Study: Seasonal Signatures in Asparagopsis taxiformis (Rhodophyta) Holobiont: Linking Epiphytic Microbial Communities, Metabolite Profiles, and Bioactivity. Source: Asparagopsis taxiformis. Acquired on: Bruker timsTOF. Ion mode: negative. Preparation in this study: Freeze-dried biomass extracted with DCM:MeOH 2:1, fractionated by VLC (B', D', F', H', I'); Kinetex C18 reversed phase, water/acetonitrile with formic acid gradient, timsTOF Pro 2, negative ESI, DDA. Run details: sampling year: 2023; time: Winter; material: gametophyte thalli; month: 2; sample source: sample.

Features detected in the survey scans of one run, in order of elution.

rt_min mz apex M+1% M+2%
7.16 678.512 2.4e4 - -
7.16 676.514 1.8e4 - -
7.16 680.510 1.8e4 - -
7.16 286.821 1.7e4 - -
7.16 192.879 1.5e4 - -
7.16 190.881 1.5e4 - -
7.16 574.541 1.5e4 - -
7.16 688.531 1.4e4 - -
7.16 572.543 1.3e4 - -
7.16 576.539 8.5e3 - -
7.16 674.517 7.9e3 - -
7.16 288.819 7.8e3 - -
7.16 712.433 7.6e3 - -
7.19 378.747 1.2e5 7 100
7.19 622.487 1.0e5 7 19
7.19 382.743 4.2e4 - -
7.19 376.749 4.2e4 7 -
7.19 612.497 1.8e4 - -
7.19 696.521 1.5e4 - -
7.19 325.185 1.1e4 20 -
7.19 284.823 8.9e3 - -
7.22 300.855 2.8e4 - -
7.22 298.857 1.4e4 - -
7.22 302.852 1.3e4 - -
7.22 272.860 1.2e4 - -
7.22 166.917 9.2e3 - -
7.25 421.227 3.1e4 25 -
7.25 343.192 1.4e4 - -
7.25 164.919 9.8e3 - -
7.27 290.816 3.0e4 - -
7.27 292.814 3.0e4 - -
7.29 716.544 1.1e4 16 78
7.29 560.697 1.0e4 - -
7.29 714.545 8.3e3 - -
7.36 604.647 8.0e4 12 101
7.36 602.649 3.9e4 13 -
7.36 608.643 3.9e4 12 19
7.36 686.570 1.9e4 12 82
7.36 684.573 1.4e4 - -
7.36 780.576 1.4e4 - -
7.36 664.667 1.2e4 17 104
7.36 778.578 1.0e4 - -
7.36 782.573 9.5e3 - -
7.36 600.651 8.9e3 - -
7.36 734.557 7.7e3 - -
7.40 576.715 1.1e4 - -
7.40 574.718 8.2e3 - -
7.42 339.200 9.5e3 25 -
7.48 652.569 1.1e4 - -
7.48 650.571 8.6e3 - -
7.53 632.605 2.7e4 12 104
7.53 538.663 2.4e4 10 63
7.53 700.514 2.0e4 12 24
7.53 536.666 1.8e4 11 -
7.53 494.674 1.6e4 - -
7.53 630.607 1.5e4 12 -
7.53 794.455 1.4e4 14 108
7.53 798.451 9.4e3 - -
7.53 792.457 9.2e3 - -
7.56 696.519 6.3e4 12 74
7.56 694.521 4.7e4 13 -
7.56 692.523 2.0e4 11 -
7.56 636.601 1.3e4 12 28
7.56 492.675 9.7e3 - -
7.56 496.672 9.3e3 - -
7.58 384.150 1.0e5 23 -
7.58 214.835 2.2e4 - -
7.58 218.831 2.1e4 - -
7.61 172.843 1.4e4 - -
7.64 473.283 1.6e4 32 -
7.64 345.247 9.8e3 22 -
7.68 560.603 1.3e4 - -
7.68 558.605 1.2e4 - -
7.76 299.202 1.3e4 27 -
7.80 289.010 7.8e3 - -
7.83 616.610 7.6e3 - -
7.87 233.155 3.1e4 17 -
7.87 239.202 9.5e3 - -
7.89 255.233 4.9e4 18 -
7.91 590.667 2.5e4 13 94
7.91 594.664 1.3e4 - -
7.91 588.669 1.2e4 14 -
7.98 227.202 1.3e5 15 -
7.98 594.563 9.0e3 - -
7.98 592.566 9.0e3 - -
8.00 736.568 1.2e4 17 -
8.03 638.513 1.2e5 10 71
8.03 636.515 8.9e4 8 -
8.03 642.509 3.5e4 10 16
8.03 634.517 3.5e4 10 -
8.03 684.502 2.8e4 9 90
8.03 738.566 1.5e4 16 69
8.03 682.504 1.5e4 - -
8.03 688.498 1.3e4 - -
8.03 286.740 1.3e4 - -
8.03 574.600 9.7e3 - -
8.03 718.440 9.6e3 - -
8.03 720.437 9.1e3 - -
8.03 576.598 8.4e3 - -
8.08 627.297 8.3e3 41 -
8.10 250.145 8.0e3 - -
8.20 345.247 2.8e4 19 -
8.20 511.228 9.1e3 - -
8.22 451.206 1.4e4 23 100
8.22 513.225 9.6e3 - -
8.22 678.621 9.3e3 - -
8.22 489.183 7.8e3 27 -
8.25 307.228 5.6e4 21 -
8.25 479.305 5.6e4 25 6
8.25 419.284 4.0e4 27 7
8.25 658.657 2.8e4 16 93
8.25 465.289 1.6e4 33 -
8.25 662.653 1.4e4 - -
8.25 656.659 1.3e4 18 -
8.25 289.218 1.2e4 - -
8.25 455.260 1.0e4 31 42
8.28 205.160 2.8e5 15 -
8.28 722.570 6.7e4 16 66
8.28 720.571 5.1e4 17 -
8.28 160.843 4.7e4 - -
8.28 240.752 3.6e4 - -
8.28 238.754 3.5e4 - -
8.28 718.568 3.3e4 - -
8.28 158.845 2.5e4 - -
8.28 162.841 2.2e4 - -
8.28 716.564 2.2e4 - -
8.28 726.567 1.9e4 16 16
8.28 518.610 1.4e4 - -
8.28 520.607 1.4e4 - -
8.28 236.756 1.2e4 - -
8.28 242.750 1.1e4 - -
8.28 714.566 1.1e4 - -
8.31 652.529 9.9e3 - -
8.31 650.530 7.6e3 - -
8.34 253.217 1.4e5 18 -
8.36 291.197 1.9e4 - -
8.36 281.249 1.1e4 21 -
8.46 241.217 1.1e5 17 2
8.50 635.282 7.9e3 40 -
8.52 353.307 2.6e4 25 -
8.52 301.218 1.6e4 24 -
8.52 768.955 7.7e3 - -
8.55 279.233 6.0e4 19 -
8.55 800.482 1.7e4 16 107
8.55 798.484 1.1e4 - -
8.55 804.478 1.0e4 - -
8.58 216.833 4.4e4 - -
8.69 439.307 9.9e3 30 -
8.74 332.896 1.0e4 - -
8.74 412.822 9.9e3 - -
8.74 414.820 9.4e3 - -
8.77 267.233 3.4e4 17 -
8.77 412.344 1.5e4 - -
8.77 352.323 1.5e4 - -
8.77 306.200 1.3e4 - -
8.77 351.291 1.3e4 23 -
8.79 690.284 1.6e4 34 -
8.84 233.192 1.2e4 - -
8.84 372.963 1.1e4 - -
8.84 370.965 7.7e3 - -
8.95 255.233 1.4e6 17 2
8.95 585.529 2.1e4 45 11
9.00 680.318 8.0e3 37 25
9.10 303.233 2.4e4 19 -
9.15 281.249 4.2e5 20 2
9.15 655.422 9.1e4 42 11
9.15 691.399 1.6e4 - -
9.15 611.544 8.6e3 42 -
9.19 506.385 1.7e4 - -
9.19 295.265 1.5e4 22 -
9.22 409.265 1.2e4 - -
9.28 695.312 6.7e5 38 9
9.28 681.296 2.0e5 36 9
9.28 460.347 4.8e4 28 7
9.28 446.331 2.0e4 23 -
9.28 400.326 1.7e4 27 -
9.28 671.268 1.2e4 - -
9.28 172.911 8.7e3 - -
9.28 436.302 8.0e3 - -
9.28 447.134 7.8e3 - -
9.31 269.249 9.8e4 20 2
9.31 415.307 3.9e4 28 -
9.31 467.287 3.3e4 32 14
9.31 401.291 1.0e4 - -
9.34 407.266 1.0e5 29 -
9.34 444.244 1.2e4 - -
9.37 289.218 5.7e4 22 -
9.44 575.142 5.2e4 26 53
9.44 551.097 4.7e4 21 61
9.44 561.126 4.2e4 27 55
9.44 573.143 2.7e4 26 -
9.44 515.120 2.5e4 - -
9.44 559.128 2.2e4 - -
9.44 549.099 1.9e4 - -
9.44 513.122 1.2e4 - -
9.44 517.119 1.1e4 - -
9.44 126.922 1.0e4 - -
9.44 124.924 9.6e3 - -
9.47 443.242 4.0e4 - -
9.47 453.271 2.2e4 32 12
9.47 445.240 1.8e4 - -
9.50 479.374 7.6e4 32 -
9.50 465.359 1.6e4 30 -
9.53 658.278 2.6e4 24 -
9.53 672.293 1.6e4 32 -
9.56 242.176 1.5e4 17 -
9.56 157.124 9.4e3 - -
9.67 567.390 9.4e3 43 -
9.70 295.265 1.3e5 21 -
9.70 339.327 2.1e4 26 -
9.79 680.318 9.5e3 38 -
9.82 686.309 3.2e5 31 5
9.82 700.325 2.1e5 33 5
9.82 516.288 3.2e4 34 -
9.82 640.304 2.6e4 29 -
9.82 476.276 1.4e4 29 -
9.82 676.279 1.2e4 33 33
9.82 496.282 1.2e4 32 -
9.82 556.301 1.0e4 35 -
9.82 405.037 8.7e3 - -
9.82 653.248 8.4e3 - -
9.82 313.295 7.8e3 - -
9.82 391.021 7.7e3 - -
9.86 473.283 4.1e4 33 -
9.86 658.278 4.0e4 29 5
9.86 672.293 2.9e4 32 -
9.86 365.342 1.0e4 28 -
9.89 417.323 2.2e4 31 -
9.89 228.833 1.4e4 - -
9.89 226.835 8.0e3 - -
9.92 283.264 5.9e5 19 2
9.92 613.560 1.8e4 44 -
9.98 522.392 1.1e4 22 -
10.01 477.359 9.0e3 - -
10.04 309.280 1.1e4 - -
10.13 367.358 1.6e4 31 -
10.17 585.198 9.9e3 - -
10.17 507.405 8.7e3 - -
10.20 405.286 9.4e3 30 -
10.20 720.294 8.1e3 37 -
10.23 451.293 1.2e4 30 -
10.29 375.294 9.3e4 - -
10.32 389.309 2.3e5 28 6
10.32 697.407 2.7e4 48 16
10.35 655.422 1.2e4 42 15
10.38 686.308 1.6e5 30 -
10.38 700.324 1.0e5 31 6
10.41 376.297 2.5e4 - -
10.45 663.365 1.3e4 42 19
10.48 519.391 3.2e5 37 12
10.54 329.288 1.1e5 26 7
10.54 449.295 5.6e4 - -
10.54 668.318 1.5e4 32 -
10.54 682.333 1.1e4 32 -
10.57 479.374 1.1e4 31 -
10.60 417.340 9.2e3 40 -
10.60 547.422 7.8e3 - -
10.63 450.296 2.0e4 - -
10.63 690.580 1.4e4 - -
10.63 831.675 7.8e3 71 -
10.66 326.270 2.6e4 24 -
10.70 623.453 2.4e4 36 -
10.70 112.986 2.3e4 - -
10.70 130.944 8.9e3 - -
10.73 695.427 5.1e4 46 14
10.73 532.139 1.2e4 - -
10.73 124.924 9.5e3 - -
10.73 534.137 8.9e3 - -
10.73 126.922 8.4e3 - -
10.76 711.422 2.0e4 45 -
10.76 162.983 1.6e4 - -
10.79 713.438 7.2e4 44 13
10.79 172.910 1.4e4 - -
10.82 336.327 7.8e4 23 -
10.85 718.315 4.1e6 30 5
10.85 704.299 1.8e6 30 5
10.85 312.291 8.5e5 21 2
10.85 694.270 5.6e5 29 35
10.85 423.027 1.5e5 11 -
10.85 598.275 5.3e4 29 5
10.85 785.669 3.6e4 62 30
10.85 409.012 3.3e4 12 -
10.85 658.293 2.9e4 28 -
10.85 578.269 2.1e4 31 -
10.85 396.348 1.9e4 - -
10.85 638.288 1.7e4 29 -
10.85 718.597 1.2e4 73 29
10.85 717.437 8.9e3 29 -
10.85 693.412 8.9e3 - -
10.85 701.543 8.4e3 62 34
10.85 718.694 8.0e3 80 -
10.85 719.108 8.0e3 89 -
10.88 473.385 3.5e5 35 11
10.88 533.406 2.5e5 41 13
10.88 617.482 1.0e5 52 22
10.88 533.352 7.7e4 40 17
10.88 641.573 5.9e4 54 20
10.88 593.374 3.8e4 41 20
10.88 579.358 3.2e4 40 20
10.88 551.363 2.8e4 43 21
10.88 864.521 1.5e4 57 20
10.88 850.506 1.4e4 47 21
10.88 669.411 1.4e4 - -
10.88 840.477 1.3e4 46 44
10.88 677.449 1.2e4 61 31
10.88 611.330 1.1e4 47 31
10.88 680.620 1.1e4 54 29
10.88 719.550 1.1e4 38 20
10.88 727.417 1.1e4 46 -
10.88 681.412 1.0e4 47 23
10.88 731.450 1.0e4 54 -
10.88 705.584 9.7e3 51 36
10.88 695.392 9.3e3 43 -
10.88 821.646 8.6e3 66 53
10.88 597.368 7.8e3 40 -
10.91 701.594 2.3e5 52 20
10.91 687.578 1.9e5 53 21
10.91 509.362 1.8e5 37 44
10.91 677.550 1.2e5 50 52
10.91 654.303 5.6e4 31 5
10.91 462.359 4.5e4 31 -
10.91 239.078 4.3e4 - -
10.91 484.306 3.2e4 29 -
10.91 587.340 3.1e4 41 49
10.91 653.459 2.5e4 51 54
10.91 725.438 2.1e4 44 -
10.91 715.609 1.5e4 73 39
10.91 804.500 1.5e4 50 14
10.91 194.906 1.2e4 - -
10.91 729.626 1.1e4 52 23
10.97 365.164 1.7e4 - -
11.01 915.599 2.9e5 62 20
11.01 305.198 5.8e4 - -
11.01 493.390 5.4e4 32 -
11.01 961.604 4.8e4 63 20
11.01 951.575 4.1e4 59 47
11.01 479.374 1.5e4 34 -
11.01 662.328 1.4e4 33 -
11.01 648.312 1.3e4 32 -
11.01 668.318 1.0e4 35 -
11.04 311.296 1.7e4 - -
11.04 380.714 1.0e4 - -
11.04 161.100 8.6e3 - -
11.07 100.934 2.4e4 - -
11.07 709.408 1.8e4 45 -
11.07 691.397 1.3e4 - -
11.10 116.929 7.3e5 - -
11.10 117.929 8.1e4 - -
11.13 337.312 4.4e4 23 -
11.13 114.934 3.5e4 - -
11.15 623.454 1.7e4 42 11
11.18 529.463 4.6e4 40 8
11.18 434.309 2.8e4 31 -
11.18 353.343 1.2e4 25 -
11.18 130.944 9.9e3 - -
11.20 364.322 1.5e4 29 -
11.25 483.325 2.1e4 31 37
11.25 473.296 1.5e4 33 66
11.27 460.344 4.4e4 32 -
11.30 282.281 5.9e4 18 -
11.30 672.274 1.3e4 30 -
11.32 686.309 2.6e5 30 5
11.32 700.325 1.4e5 31 6
11.32 112.986 1.6e4 - -
11.32 676.280 1.6e4 30 33
11.32 516.289 1.1e4 31 -
11.32 640.303 9.1e3 29 -
11.43 497.341 6.6e4 33 36
11.43 483.325 3.5e4 33 36
11.43 437.319 7.6e3 32 41
11.49 196.902 8.3e3 - -
11.51 695.428 2.5e4 49 14
11.55 198.898 1.0e4 - -
11.59 236.916 1.4e4 - -
11.61 238.912 9.6e3 - -
11.65 216.854 9.3e3 - -
11.68 118.925 3.1e4 - -
11.68 200.893 2.6e4 - -
11.68 122.970 2.1e4 - -
11.72 134.895 9.3e4 - -
11.72 276.875 4.0e4 - -
11.72 135.895 1.2e4 - -
11.72 278.872 1.0e4 - -
11.74 136.892 3.2e4 - -
11.74 277.875 8.2e3 - -
12.09 194.906 4.8e4 - -
12.20 312.915 1.1e4 - -
12.22 440.861 1.4e4 - -
12.23 506.833 9.0e3 - -
12.25 400.868 2.8e4 - -
12.25 334.897 2.6e4 - -
12.27 188.940 2.6e4 - -
12.27 228.932 1.9e4 - -
12.27 144.976 7.7e3 - -
12.30 294.904 1.7e4 - -
12.30 206.950 1.3e4 - -
13.66 122.968 7.8e3 - -
13.73 239.078 3.5e4 15 8
13.73 261.060 7.7e3 17 -
13.75 293.176 5.1e4 20 -
